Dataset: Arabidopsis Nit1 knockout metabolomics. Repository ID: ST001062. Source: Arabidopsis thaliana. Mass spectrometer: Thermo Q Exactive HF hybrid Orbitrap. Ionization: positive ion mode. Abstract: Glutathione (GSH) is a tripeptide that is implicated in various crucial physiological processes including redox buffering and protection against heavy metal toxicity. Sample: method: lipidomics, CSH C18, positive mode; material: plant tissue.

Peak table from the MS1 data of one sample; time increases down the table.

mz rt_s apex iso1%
217.9524 753 2.9e5 -
210.3267 753 2.9e5 -
214.1090 754 3.7e5 -
135.0840 754 4.0e5 -
130.1616 754 8.0e5 -
283.2750 754 5.4e5 -
369.3521 754 4.7e5 -
151.0277 754 4.6e5 -
380.2800 755 2.0e6 -
393.2910 755 9.5e5 -
352.2488 755 9.3e5 -
338.2333 755 6.4e5 -
149.0167 755 6.3e5 -
579.2936 755 3.8e5 -
357.1479 755 2.9e5 -
214.0327 755 4.3e5 -
130.1640 755 3.9e5 -
493.4090 755 3.4e5 -
342.1920 755 3.3e5 -
237.0759 756 3.2e5 -
206.0896 757 2.9e6 -
371.2409 757 3.8e5 23
663.4542 757 3.7e5 24
256.8211 757 3.4e5 -
191.0706 757 2.5e6 -
130.0502 757 3.7e5 -
130.1659 757 4.0e5 -
149.0310 758 5.2e5 -
192.0739 758 3.5e5 -
130.1535 759 3.9e5 -
135.0840 759 3.4e5 -
214.0707 759 4.4e5 -
214.1481 759 4.1e5 -
214.1057 760 6.9e5 -
277.9109 760 5.6e5 -
159.0113 760 2.0e6 -
323.1971 760 1.1e6 19
435.3224 760 5.1e5 -
254.8242 760 3.5e5 -
124.0872 760 3.3e5 -
345.8981 760 3.2e5 -
206.8942 761 4.7e5 -
208.8915 761 2.9e5 -
236.0722 761 3.0e6 -
579.2936 761 5.8e5 29
216.9230 762 2.2e6 -
156.1134 762 1.9e6 9
218.9202 762 7.7e5 -
797.5185 762 5.3e5 -
178.0953 762 4.5e5 -
478.8442 762 4.4e5 -
354.8951 762 3.6e5 -
410.8569 762 3.4e5 -
412.8534 762 3.2e5 -
256.1366 762 3.1e5 -
342.8695 762 3.1e5 -
247.1670 762 2.7e6 14
362.9268 762 2.0e6 -
317.1155 762 1.9e6 21
430.9145 762 1.7e6 -
498.9019 762 1.1e6 -
294.9395 762 1.1e6 -
158.9643 762 1.0e6 -
352.8979 762 1.0e6 -
420.8855 762 1.0e6 -
129.1025 762 8.9e5 -
488.8732 762 6.9e5 -
429.2409 762 5.7e5 26
556.8612 762 4.6e5 -
214.0308 762 3.3e5 -
284.9106 762 3.1e5 -
769.4874 763 2.7e6 53
871.5748 763 2.2e6 -
566.8898 763 7.0e5 -
194.1176 763 6.0e5 -
300.1451 763 3.6e6 -
242.1211 763 2.6e6 10
187.0579 763 1.9e6 17
258.0981 763 1.7e6 4
252.0461 763 1.1e6 -
420.9690 763 4.9e5 -
488.9563 763 4.2e5 -
160.1810 763 4.1e5 -
556.9446 763 2.9e5 -
478.9275 763 2.9e5 -
128.9537 763 1.6e6 -
198.9569 763 1.5e6 -
284.9940 763 1.3e6 -
200.0741 763 1.1e6 -
146.1655 763 9.9e5 -
264.9287 763 5.1e5 -
218.1212 763 4.0e5 -
164.9208 764 9.2e5 -
214.1456 764 3.5e5 -
128.9537 764 1.9e6 -
258.1503 764 5.6e5 -
362.9271 765 1.1e6 4
430.9147 765 8.5e5 6
294.9396 765 5.9e5 -
352.8980 765 4.5e5 -
230.1406 766 6.1e5 9
420.8859 766 4.6e5 -
142.0042 768 2.9e5 -
356.9101 769 4.4e5 -
